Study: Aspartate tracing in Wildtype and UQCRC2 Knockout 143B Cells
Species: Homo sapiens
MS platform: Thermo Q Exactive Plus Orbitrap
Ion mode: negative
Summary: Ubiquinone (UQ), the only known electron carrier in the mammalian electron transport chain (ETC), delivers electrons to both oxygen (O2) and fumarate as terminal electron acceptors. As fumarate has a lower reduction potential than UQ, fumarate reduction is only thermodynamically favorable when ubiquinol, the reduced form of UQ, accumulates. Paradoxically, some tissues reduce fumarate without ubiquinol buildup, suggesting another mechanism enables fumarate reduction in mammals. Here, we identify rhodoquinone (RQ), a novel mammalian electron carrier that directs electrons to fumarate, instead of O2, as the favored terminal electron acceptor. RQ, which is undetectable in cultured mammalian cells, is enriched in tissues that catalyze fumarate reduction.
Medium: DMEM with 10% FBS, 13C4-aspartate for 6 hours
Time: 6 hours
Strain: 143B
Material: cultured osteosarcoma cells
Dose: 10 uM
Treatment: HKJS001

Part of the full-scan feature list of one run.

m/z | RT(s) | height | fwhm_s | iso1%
507.992 | 601 | 1.1e5 | 19 | -
387.010 | 601 | 5.3e4 | 13 | -
164.985 | 601 | 4.9e4 | 13 | -
139.031 | 601 | 4.6e4 | 13 | -
165.055 | 601 | 3.5e4 | 25 | -
290.981 | 601 | 3.4e4 | 9 | -
276.024 | 601 | 3.2e4 | 12 | -
263.976 | 601 | 2.7e4 | 6 | -
308.098 | 601 | 2.4e4 | 10 | -
264.474 | 601 | 2.3e4 | 7 | -
132.055 | 603 | 2.3e5 | 6 | -
120.055 | 603 | 1.1e5 | 6 | -
83.024 | 603 | 1.1e5 | 10 | -
157.115 | 603 | 6.7e4 | 30 | -
163.061 | 603 | 6.5e4 | 4 | -
133.064 | 603 | 6.1e4 | 7 | -
123.055 | 603 | 5.8e4 | 30 | -
127.002 | 603 | 3.7e4 | 15 | -
136.039 | 603 | 3.2e4 | 61 | -
308.992 | 603 | 3.1e4 | 10 | -
255.100 | 603 | 2.5e4 | 19 | -
386.969 | 603 | 3.3e4 | 9 | -
289.033 | 604 | 2.2e5 | 15 | -
189.003 | 604 | 1.5e5 | 15 | -
114.935 | 604 | 6.4e4 | 28 | -
437.176 | 604 | 6.2e4 | 40 | -
99.007 | 604 | 5.5e4 | 23 | -
143.034 | 604 | 3.8e4 | 13 | -
298.156 | 604 | 3.8e4 | 26 | -
176.889 | 604 | 3.8e4 | 49 | -
117.007 | 604 | 3.6e4 | 16 | -
194.955 | 604 | 2.4e4 | 7 | -
625.934 | 605 | 1.0e5 | 25 | -
263.475 | 606 | 9.9e4 | 17 | -
340.203 | 606 | 4.3e4 | 45 | -
219.035 | 606 | 3.7e4 | 10 | -
197.154 | 606 | 3.1e4 | 16 | -
104.034 | 606 | 2.5e4 | 9 | -
501.877 | 606 | 5.1e4 | 17 | -
423.161 | 607 | 1.4e5 | 41 | -
277.033 | 607 | 1.3e5 | 10 | -
409.145 | 607 | 1.0e5 | 19 | 25
133.020 | 607 | 9.9e4 | 12 | -
299.014 | 607 | 7.1e4 | 16 | -
401.937 | 607 | 5.7e4 | 15 | -
96.972 | 607 | 5.3e4 | 9 | -
545.968 | 607 | 4.4e4 | 20 | 24
255.912 | 607 | 4.3e4 | 16 | -
320.067 | 607 | 4.1e4 | 9 | -
237.902 | 607 | 3.7e4 | 22 | -
392.903 | 607 | 2.3e4 | 29 | -
321.063 | 607 | 9.4e4 | 11 | -
626.934 | 607 | 3.5e4 | 22 | -
323.934 | 607 | 2.6e4 | 16 | -
339.199 | 609 | 2.0e5 | 48 | -
139.006 | 609 | 1.2e5 | 23 | -
203.066 | 609 | 9.9e4 | 16 | -
303.960 | 609 | 8.6e4 | 13 | -
108.020 | 609 | 3.9e4 | 9 | -
312.464 | 609 | 3.0e4 | 9 | -
363.124 | 609 | 2.8e4 | 12 | -
256.909 | 609 | 2.5e4 | 20 | -
265.148 | 609 | 1.9e5 | 48 | 14
314.880 | 609 | 1.2e5 | 29 | -
316.954 | 609 | 2.5e4 | 13 | -
297.152 | 610 | 1.8e5 | 49 | -
535.037 | 610 | 1.0e5 | 13 | 21
282.020 | 610 | 7.6e4 | 12 | -
179.883 | 610 | 7.1e4 | 49 | -
394.846 | 610 | 6.1e4 | 29 | -
369.010 | 610 | 5.1e4 | 10 | -
141.018 | 610 | 4.2e4 | 23 | -
278.981 | 610 | 4.1e4 | 10 | -
395.129 | 610 | 4.0e4 | 41 | 20
379.955 | 610 | 3.7e4 | 17 | -
308.978 | 610 | 3.7e4 | 10 | -
341.945 | 610 | 3.5e4 | 12 | -
491.085 | 610 | 2.9e4 | 15 | -
77.968 | 610 | 2.5e4 | 9 | -
219.014 | 610 | 2.3e4 | 6 | -
406.004 | 610 | 6.0e4 | 13 | -
499.900 | 610 | 4.8e4 | 16 | -
236.096 | 610 | 2.3e4 | 17 | -
281.978 | 612 | 1.9e5 | 14 | -
197.894 | 612 | 1.6e5 | 48 | -
296.869 | 612 | 6.7e4 | 27 | -
226.996 | 612 | 5.7e4 | 13 | -
198.892 | 612 | 5.3e4 | 33 | -
323.028 | 612 | 4.1e4 | 16 | -
354.838 | 612 | 3.7e4 | 26 | -
93.000 | 612 | 3.3e4 | 15 | -
421.911 | 612 | 3.0e4 | 13 | -
401.924 | 612 | 2.4e4 | 16 | -
309.174 | 612 | 2.4e4 | 25 | -
80.964 | 613 | 1.1e5 | 45 | -
272.000 | 613 | 6.8e4 | 15 | -
84.008 | 613 | 3.7e4 | 83 | -
136.995 | 613 | 3.4e4 | 66 | -
205.983 | 613 | 3.1e4 | 6 | -
157.131 | 613 | 2.9e4 | 6 | -
153.054 | 613 | 2.5e4 | 13 | -
565.011 | 613 | 5.0e4 | 15 | -
317.098 | 613 | 2.5e4 | 13 | -
170.996 | 614 | 2.3e5 | 124 | -
125.899 | 614 | 1.0e5 | 13 | -
194.900 | 614 | 7.5e4 | 51 | -
289.115 | 614 | 6.9e4 | 12 | -
123.080 | 614 | 3.5e4 | 146 | -
647.915 | 614 | 3.1e4 | 32 | -
72.008 | 614 | 2.5e4 | 10 | -
685.007 | 615 | 7.4e4 | 13 | 21
587.030 | 615 | 4.6e4 | 17 | 15
157.128 | 616 | 6.6e4 | 22 | -
96.971 | 616 | 3.3e4 | 10 | -
139.111 | 616 | 2.6e4 | 6 | -
152.985 | 617 | 6.7e4 | 17 | -
144.073 | 617 | 3.3e4 | 34 | -
434.851 | 619 | 5.9e4 | 58 | -
193.064 | 619 | 3.7e4 | 15 | -
137.096 | 619 | 3.3e4 | 38 | -
184.097 | 619 | 2.6e4 | 12 | -
157.115 | 620 | 7.1e4 | 10 | -
454.838 | 620 | 3.2e4 | 49 | -
192.102 | 620 | 3.0e4 | 7 | -
113.034 | 620 | 2.9e4 | 13 | -
186.084 | 620 | 2.5e4 | 9 | -
536.069 | 620 | 2.4e4 | 15 | -
319.043 | 621 | 9.7e4 | 16 | 9
362.050 | 622 | 5.9e4 | 13 | 15
119.034 | 622 | 2.7e4 | 13 | -
182.058 | 622 | 2.4e4 | 17 | -
425.080 | 623 | 2.3e5 | 15 | 16
145.050 | 623 | 1.1e5 | 29 | -
125.899 | 623 | 1.0e5 | 9 | -
163.061 | 623 | 7.5e4 | 13 | -
92.024 | 623 | 7.3e4 | 12 | -
81.044 | 623 | 4.4e4 | 7 | -
137.034 | 623 | 3.8e4 | 19 | -
378.981 | 623 | 2.7e4 | 16 | -
402.063 | 625 | 5.5e4 | 12 | 27
356.999 | 626 | 8.4e4 | 14 | -
314.893 | 626 | 8.2e4 | 36 | -
100.039 | 626 | 4.9e4 | 44 | -
563.112 | 626 | 3.7e4 | 12 | -
195.138 | 626 | 2.7e4 | 32 | -
349.054 | 626 | 9.6e4 | 17 | 16
443.016 | 626 | 9.1e4 | 13 | -
307.096 | 626 | 3.8e4 | 12 | -
601.243 | 626 | 3.7e4 | 16 | 33
630.278 | 626 | 2.8e4 | 17 | -
461.027 | 626 | 2.6e4 | 15 | -
403.008 | 628 | 1.2e5 | 13 | -
136.042 | 628 | 7.8e4 | 13 | -
615.259 | 628 | 7.3e4 | 16 | 38
179.048 | 628 | 5.1e4 | 13 | -
489.076 | 628 | 3.1e4 | 16 | 20
426.011 | 628 | 2.9e4 | 17 | -
179.019 | 628 | 2.7e4 | 10 | -
164.107 | 628 | 2.6e4 | 7 | -
643.290 | 628 | 3.7e4 | 16 | 47
325.065 | 628 | 3.5e4 | 13 | -
501.227 | 628 | 2.4e4 | 15 | 26
629.274 | 629 | 9.3e4 | 15 | -
157.115 | 629 | 7.2e4 | 10 | -
358.947 | 629 | 3.2e4 | 15 | -
569.238 | 629 | 3.1e4 | 17 | 50
373.065 | 629 | 3.0e4 | 12 | -
152.070 | 629 | 2.7e4 | 22 | -
423.042 | 629 | 2.6e4 | 12 | -
168.989 | 629 | 2.5e4 | 9 | -
99.080 | 630 | 3.1e4 | 7 | -
545.102 | 630 | 3.0e4 | 13 | -
404.010 | 631 | 2.5e4 | 15 | -
139.006 | 632 | 6.7e4 | 12 | -
149.060 | 632 | 2.8e4 | 10 | -
201.149 | 632 | 2.3e4 | 23 | -
402.010 | 632 | 4.0e4 | 19 | -
80.964 | 633 | 8.0e4 | 6 | -
127.896 | 633 | 5.7e4 | 92 | -
198.904 | 633 | 4.3e4 | 41 | -
108.020 | 633 | 3.4e4 | 16 | -
101.023 | 635 | 2.0e5 | 10 | -
125.899 | 635 | 1.2e5 | 9 | -
157.116 | 635 | 6.8e4 | 22 | -
284.910 | 635 | 2.9e4 | 32 | -
109.028 | 635 | 2.8e4 | 44 | -
212.834 | 635 | 2.6e4 | 10 | -
192.022 | 635 | 2.5e4 | 7 | -
93.030 | 635 | 2.4e4 | 10 | -
356.861 | 636 | 6.6e4 | 41 | -
276.895 | 636 | 4.7e4 | 34 | -
275.872 | 636 | 4.1e4 | 50 | -
186.157 | 636 | 3.0e4 | 25 | -
428.016 | 636 | 2.7e4 | 35 | -
242.015 | 636 | 2.4e4 | 12 | -
234.913 | 638 | 1.3e5 | 36 | -
157.129 | 638 | 6.4e4 | 20 | -
119.034 | 638 | 3.2e4 | 12 | -
336.875 | 638 | 2.9e4 | 77 | -
162.892 | 638 | 2.3e4 | 9 | -
289.067 | 638 | 6.8e4 | 12 | -
252.924 | 639 | 8.1e4 | 19 | -
336.887 | 639 | 5.1e4 | 56 | -
138.946 | 639 | 3.4e4 | 25 | -
168.049 | 639 | 2.8e4 | 12 | -
198.113 | 639 | 2.3e4 | 10 | -
261.072 | 639 | 9.2e4 | 11 | 8
216.915 | 641 | 1.0e5 | 52 | -
80.964 | 641 | 8.8e4 | 9 | -
328.058 | 641 | 6.0e4 | 50 | -
271.057 | 641 | 5.4e4 | 13 | 11
220.899 | 641 | 4.6e4 | 26 | -
157.113 | 641 | 3.1e4 | 6 | -
111.080 | 641 | 2.5e4 | 7 | -
238.897 | 641 | 5.3e4 | 48 | -
426.035 | 641 | 3.1e4 | 58 | -
308.057 | 642 | 1.6e5 | 99 | -
352.849 | 642 | 4.7e4 | 47 | 29
214.188 | 642 | 2.6e4 | 15 | -
316.875 | 642 | 2.5e4 | 13 | -
339.069 | 642 | 2.4e4 | 10 | -
274.872 | 644 | 2.3e5 | 61 | -
118.997 | 644 | 6.4e4 | 16 | -
312.891 | 644 | 5.0e4 | 26 | -
99.018 | 644 | 3.3e4 | 6 | -
226.941 | 644 | 3.2e4 | 28 | -
152.070 | 644 | 2.5e4 | 13 | -
127.050 | 644 | 2.5e4 | 44 | -
149.059 | 645 | 2.7e4 | 6 | -
150.055 | 645 | 2.3e4 | 20 | -
101.023 | 646 | 2.1e5 | 6 | -
149.008 | 646 | 1.9e5 | 16 | -
338.066 | 646 | 1.2e5 | 13 | -
170.117 | 646 | 5.1e4 | 178 | -
158.943 | 646 | 3.4e4 | 31 | -
157.128 | 648 | 6.8e4 | 29 | -
211.169 | 648 | 3.3e4 | 48 | -
668.064 | 649 | 1.2e5 | 16 | -
634.130 | 649 | 3.6e4 | 16 | -
120.044 | 649 | 3.4e4 | 22 | -
669.060 | 651 | 1.3e5 | 15 | 31
709.121 | 651 | 5.0e4 | 15 | -
126.091 | 651 | 2.3e4 | 16 | -
649.100 | 651 | 2.9e4 | 16 | 35
614.155 | 652 | 1.0e5 | 14 | 25
731.096 | 652 | 4.7e4 | 12 | -
133.086 | 652 | 2.9e4 | 50 | -
633.128 | 653 | 1.6e5 | 15 | -
236.023 | 654 | 1.3e5 | 12 | -
166.974 | 654 | 6.9e4 | 15 | -
304.060 | 654 | 2.7e4 | 19 | -
275.088 | 654 | 2.0e5 | 13 | 14
333.028 | 654 | 3.0e4 | 13 | -
91.029 | 655 | 5.7e4 | 20 | -
82.040 | 655 | 4.6e4 | 17 | -
406.001 | 655 | 2.7e4 | 26 | -
156.138 | 655 | 2.7e4 | 32 | -
184.001 | 655 | 2.5e4 | 9 | -
107.035 | 657 | 1.7e5 | 15 | -
132.055 | 657 | 1.1e5 | 15 | -
125.899 | 657 | 1.1e5 | 7 | -
83.024 | 657 | 8.8e4 | 9 | -
588.075 | 657 | 5.5e4 | 16 | -
157.117 | 657 | 5.1e4 | 6 | -
168.980 | 657 | 3.6e4 | 19 | -
81.044 | 657 | 3.6e4 | 39 | -
243.062 | 657 | 3.2e4 | 13 | -
198.892 | 657 | 3.0e4 | 20 | -
118.950 | 658 | 7.8e4 | 134 | -
127.002 | 658 | 2.9e4 | 12 | -
99.019 | 658 | 2.5e4 | 13 | -
238.910 | 658 | 2.3e4 | 9 | -
129.037 | 660 | 3.7e4 | 19 | -
266.900 | 660 | 3.5e4 | 12 | -
346.982 | 660 | 2.7e4 | 13 | -
101.023 | 661 | 2.3e5 | 31 | -
189.003 | 661 | 9.1e4 | 16 | -
118.040 | 661 | 4.0e4 | 15 | -
265.086 | 661 | 3.1e4 | 15 | -
99.080 | 661 | 2.6e4 | 7 | -
185.056 | 661 | 2.6e4 | 10 | -
139.112 | 661 | 2.3e4 | 6 | -
88.986 | 663 | 1.5e5 | 9 | -
125.899 | 663 | 9.3e4 | 13 | -
80.964 | 663 | 9.2e4 | 6 | -
113.034 | 663 | 8.1e4 | 17 | -
262.076 | 663 | 4.2e4 | 16 | -
77.968 | 663 | 4.0e4 | 57 | -
259.012 | 663 | 3.2e4 | 32 | -
306.856 | 663 | 2.9e4 | 13 | -
350.860 | 663 | 2.9e4 | 32 | -
504.944 | 663 | 2.9e4 | 6 | -
275.017 | 664 | 1.3e5 | 20 | -
251.070 | 664 | 8.5e4 | 12 | -
157.115 | 664 | 6.6e4 | 32 | -
233.059 | 664 | 4.9e4 | 13 | -
273.883 | 664 | 4.3e4 | 39 | -
241.011 | 664 | 3.1e4 | 17 | -
269.039 | 664 | 3.1e4 | 15 | -
186.157 | 664 | 2.5e4 | 20 | -
602.921 | 664 | 2.4e4 | 9 | -
138.946 | 664 | 2.3e4 | 10 | -
504.929 | 665 | 1.3e5 | 19 | 23
312.855 | 665 | 3.8e4 | 13 | -
310.854 | 665 | 3.4e4 | 12 | -
251.961 | 665 | 2.7e4 | 10 | -
132.983 | 665 | 2.4e4 | 6 | -
288.949 | 665 | 2.4e4 | 13 | -
402.994 | 666 | 3.4e4 | 22 | -
624.888 | 666 | 2.5e4 | 16 | -
485.971 | 668 | 8.9e4 | 17 | -
157.129 | 668 | 6.8e4 | 15 | -
127.014 | 668 | 3.8e4 | 128 | -
109.028 | 668 | 3.3e4 | 44 | -
144.065 | 668 | 3.1e4 | 63 | -
126.091 | 668 | 2.9e4 | 26 | -
141.018 | 668 | 2.8e4 | 44 | -
144.073 | 668 | 2.7e4 | 12 | -
97.064 | 668 | 2.4e4 | 6 | -
158.924 | 668 | 2.4e4 | 10 | -
442.017 | 669 | 4.0e4 | 22 | -
345.024 | 669 | 2.7e4 | 12 | -
398.955 | 670 | 4.1e4 | 25 | -
296.820 | 670 | 3.4e4 | 25 | -
184.097 | 670 | 3.0e4 | 17 | -
602.906 | 670 | 3.6e4 | 17 | -
131.033 | 671 | 8.5e4 | 60 | -
143.034 | 671 | 4.1e4 | 38 | -
108.020 | 671 | 3.9e4 | 16 | -
189.039 | 671 | 3.0e4 | 7 | -
115.919 | 671 | 3.0e4 | 17 | -
290.967 | 671 | 2.6e4 | 15 | -
478.922 | 671 | 2.4e4 | 36 | -
198.904 | 671 | 2.4e4 | 13 | -
196.884 | 673 | 1.5e5 | 15 | -
153.054 | 673 | 2.7e4 | 10 | -
137.949 | 673 | 2.5e4 | 10 | -
127.050 | 673 | 2.4e4 | 16 | -
117.927 | 674 | 2.0e5 | 35 | -
174.936 | 674 | 1.6e5 | 19 | -
194.926 | 674 | 1.4e5 | 12 | -
98.954 | 674 | 9.7e4 | 19 | -
404.043 | 674 | 8.8e4 | 20 | 16
216.918 | 674 | 5.5e4 | 15 | -
252.914 | 674 | 3.0e4 | 17 | -
191.107 | 674 | 2.7e4 | 13 | -
236.893 | 674 | 2.6e4 | 17 | -
97.958 | 674 | 2.6e4 | 6 | -
98.023 | 676 | 1.9e5 | 17 | -
360.970 | 676 | 1.2e5 | 32 | -
147.029 | 676 | 4.6e4 | 44 | -
137.023 | 676 | 4.5e4 | 104 | -
108.020 | 676 | 4.3e4 | 7 | -
191.009 | 676 | 4.0e4 | 16 | -
136.939 | 676 | 3.6e4 | 19 | -
353.898 | 676 | 3.4e4 | 12 | -
201.149 | 676 | 2.3e4 | 6 | -
194.936 | 677 | 1.1e5 | 19 | -
177.021 | 677 | 1.0e5 | 18 | -
105.935 | 677 | 8.6e4 | 143 | -
118.941 | 677 | 7.2e4 | 18 | -
120.055 | 677 | 6.6e4 | 13 | -
157.116 | 677 | 6.3e4 | 16 | -
115.021 | 677 | 6.3e4 | 32 | -
458.935 | 677 | 4.4e4 | 19 | -
273.942 | 677 | 3.2e4 | 19 | -
212.834 | 677 | 2.3e4 | 13 | -
187.061 | 677 | 2.3e4 | 10 | -
125.899 | 679 | 8.8e4 | 7 | -
138.969 | 679 | 4.0e4 | 25 | -
254.903 | 679 | 3.4e4 | 15 | -
87.007 | 680 | 2.0e5 | 92 | -
107.035 | 680 | 1.4e5 | 12 | -
132.055 | 680 | 1.0e5 | 10 | -
133.031 | 680 | 7.7e4 | 16 | -
148.050 | 680 | 5.2e4 | 9 | -
91.029 | 680 | 5.0e4 | 12 | -
107.933 | 680 | 4.8e4 | 76 | -
130.021 | 680 | 4.5e4 | 16 | -
308.048 | 680 | 4.1e4 | 16 | -
82.040 | 680 | 3.8e4 | 10 | -
215.128 | 680 | 3.8e4 | 296 | -
133.064 | 680 | 3.4e4 | 23 | -
436.955 | 680 | 3.0e4 | 13 | -
130.058 | 680 | 2.3e4 | 13 | -
109.039 | 681 | 1.6e5 | 35 | -
194.029 | 681 | 9.5e4 | 45 | -
294.993 | 681 | 7.9e4 | 48 | -
134.035 | 681 | 4.8e4 | 6 | -
121.051 | 681 | 4.1e4 | 6 | -
290.945 | 681 | 4.0e4 | 25 | -
105.044 | 681 | 4.0e4 | 6 | -
153.054 | 681 | 3.3e4 | 28 | -
136.050 | 681 | 3.3e4 | 10 | -
150.066 | 681 | 2.5e4 | 10 | -
124.050 | 681 | 2.4e4 | 7 | -
186.077 | 681 | 2.4e4 | 6 | -
175.061 | 681 | 2.3e4 | 6 | -
503.945 | 681 | 2.3e4 | 23 | -
481.977 | 683 | 1.7e5 | 22 | 13
